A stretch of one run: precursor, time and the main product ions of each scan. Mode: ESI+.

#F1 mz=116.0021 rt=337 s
70.0657: 999, 56.9655: 168

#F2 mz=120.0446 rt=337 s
102.0915: 999, 70.9666: 189, 120.0440: 169, 92.0500: 70, 96.9959: 48, 101.9778: 46, 79.0556: 45

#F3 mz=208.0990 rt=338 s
84.9601: 999, 143.9967: 236, 125.9862: 149, 102.9705: 144, 167.0126: 70, 184.9690: 57, 120.9809: 43

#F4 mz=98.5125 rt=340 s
56.9655: 999

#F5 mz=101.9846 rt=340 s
56.9655: 999, 79.0183: 482, 88.0235: 255, 70.0131: 153

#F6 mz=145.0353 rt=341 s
122.0193: 999, 145.0351: 177, 97.0079: 115, 121.9663: 89, 78.9976: 60

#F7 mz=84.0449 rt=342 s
84.0448: 999, 56.0502: 209

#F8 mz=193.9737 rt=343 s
135.0440: 999, 58.0658: 276, 107.0493: 180

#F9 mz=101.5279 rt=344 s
56.9655: 999, 79.0183: 503, 70.0131: 165, 88.0235: 162

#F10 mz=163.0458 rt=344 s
140.0297: 999, 163.0457: 517, 139.9820: 150, 105.0338: 128, 116.9662: 82, 84.9601: 76, 138.0341: 71, 80.9454: 58, 122.0193: 50

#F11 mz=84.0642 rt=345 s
56.0502: 999

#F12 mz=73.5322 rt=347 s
56.0501: 999, 57.0342: 563, 71.6342: 95, 52.8472: 87

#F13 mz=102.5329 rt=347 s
56.9655: 999, 79.0184: 390, 88.0236: 195, 70.0131: 100

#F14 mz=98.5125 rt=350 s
56.9655: 999

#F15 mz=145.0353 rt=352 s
122.0193: 999, 145.0351: 196, 121.9662: 129, 97.0079: 125, 78.9975: 63, 62.9297: 60, 60.9871: 40

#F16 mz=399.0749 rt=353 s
399.0745: 999, 197.0121: 857, 105.0338: 739, 149.0596: 631, 215.0226: 237, 56.9655: 224, 371.0795: 205, 179.0014: 169, 220.0280: 141, 267.0533: 136, 84.9601: 80, 95.0494: 40

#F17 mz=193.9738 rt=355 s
135.0440: 999, 58.0658: 231, 107.0494: 202

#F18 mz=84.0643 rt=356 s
56.0502: 999

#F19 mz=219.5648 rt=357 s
105.0337: 999, 197.0120: 289, 56.9655: 158, 95.0495: 119, 215.0224: 87, 179.0011: 82, 163.0275: 66, 106.0370: 61, 53.0393: 53

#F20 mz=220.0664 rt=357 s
105.0337: 999, 197.0120: 264, 56.9655: 143, 95.0495: 116, 106.0371: 91, 215.0224: 79, 163.0276: 65, 179.0013: 62, 53.0393: 56

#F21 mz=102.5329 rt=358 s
56.9655: 999, 79.0184: 425, 88.0236: 217, 70.0129: 113

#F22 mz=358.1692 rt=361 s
335.1522: 999, 317.1411: 270, 358.1685: 263, 353.1623: 224, 326.1469: 160, 337.6553: 135, 56.9655: 64, 281.1419: 61, 263.1310: 45

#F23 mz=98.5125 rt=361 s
56.9655: 999

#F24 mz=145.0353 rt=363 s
122.0193: 999, 145.0352: 219, 121.9662: 157, 97.0079: 140, 78.9976: 66, 62.9298: 57, 104.0089: 40

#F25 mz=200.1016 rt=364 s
128.9507: 999, 55.9351: 758, 176.9813: 627, 146.9612: 573, 158.9608: 471, 135.9452: 388, 57.0706: 387, 177.0854: 326, 186.0904: 245, 169.9772: 244, 156.0801: 204, 72.9376: 184, 165.0847: 174, 88.9688: 163, 153.9558: 160, 56.9655: 150, 90.9482: 132, 107.9506: 129, 125.9609: 96, 194.9912: 88, 181.9865: 41

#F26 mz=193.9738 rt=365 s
135.0440: 999, 58.0658: 268, 107.0494: 186

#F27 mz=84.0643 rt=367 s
56.0502: 999

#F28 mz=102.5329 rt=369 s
56.9655: 999, 79.0183: 416, 88.0235: 215, 70.0130: 128

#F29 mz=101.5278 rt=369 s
56.9655: 999, 79.0183: 480, 88.0235: 163, 70.0131: 155, 59.0610: 43

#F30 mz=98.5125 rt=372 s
56.9655: 999

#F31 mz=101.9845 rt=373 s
56.9655: 999, 79.0183: 475, 88.0235: 236, 70.0131: 106

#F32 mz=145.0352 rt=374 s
122.0193: 999, 145.0351: 210, 121.9662: 172, 97.0079: 135, 62.9297: 91, 78.9975: 65, 104.0088: 43

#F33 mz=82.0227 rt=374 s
56.9655: 999, 69.9697: 63, 65.9588: 59

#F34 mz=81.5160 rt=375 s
56.9655: 999, 54.0346: 421, 79.0548: 209, 69.8966: 46

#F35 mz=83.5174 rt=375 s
71.2982: 999, 56.0501: 746, 62.7226: 347, 80.3725: 341, 77.3729: 337, 54.3995: 310, 68.6812: 287

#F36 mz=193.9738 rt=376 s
135.0440: 999, 58.0658: 255, 107.0493: 169

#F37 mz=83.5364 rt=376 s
56.0502: 999, 71.4640: 840, 76.2843: 389, 75.6369: 379

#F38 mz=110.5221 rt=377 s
87.0044: 999, 88.0046: 248, 96.0097: 134, 56.9655: 122, 77.9992: 122, 97.0098: 112, 88.0235: 107, 99.0138: 84, 60.0451: 79, 72.9377: 56, 90.9481: 46, 97.0288: 45, 79.0183: 41

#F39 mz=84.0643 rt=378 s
56.0501: 999, 71.8775: 47

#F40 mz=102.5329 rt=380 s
56.9655: 999, 79.0184: 479, 88.0236: 260, 70.0132: 137

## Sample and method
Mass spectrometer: Q Exactive Plus
Preparation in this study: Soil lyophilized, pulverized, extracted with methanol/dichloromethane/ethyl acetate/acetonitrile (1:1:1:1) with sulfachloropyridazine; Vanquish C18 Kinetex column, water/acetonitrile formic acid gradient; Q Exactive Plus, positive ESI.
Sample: setting: city: Binger; method: C18 reverse phase, positive mode, Q Exactive Plus; extract: methanol/dichloromethane/ethyl acetate/acetonitrile 1:1:1:1; state: OK; material: backyard soil
Project: Universtiy of Oklahoma USA soils 2019
Keywords: soil, citizen science
MassIVE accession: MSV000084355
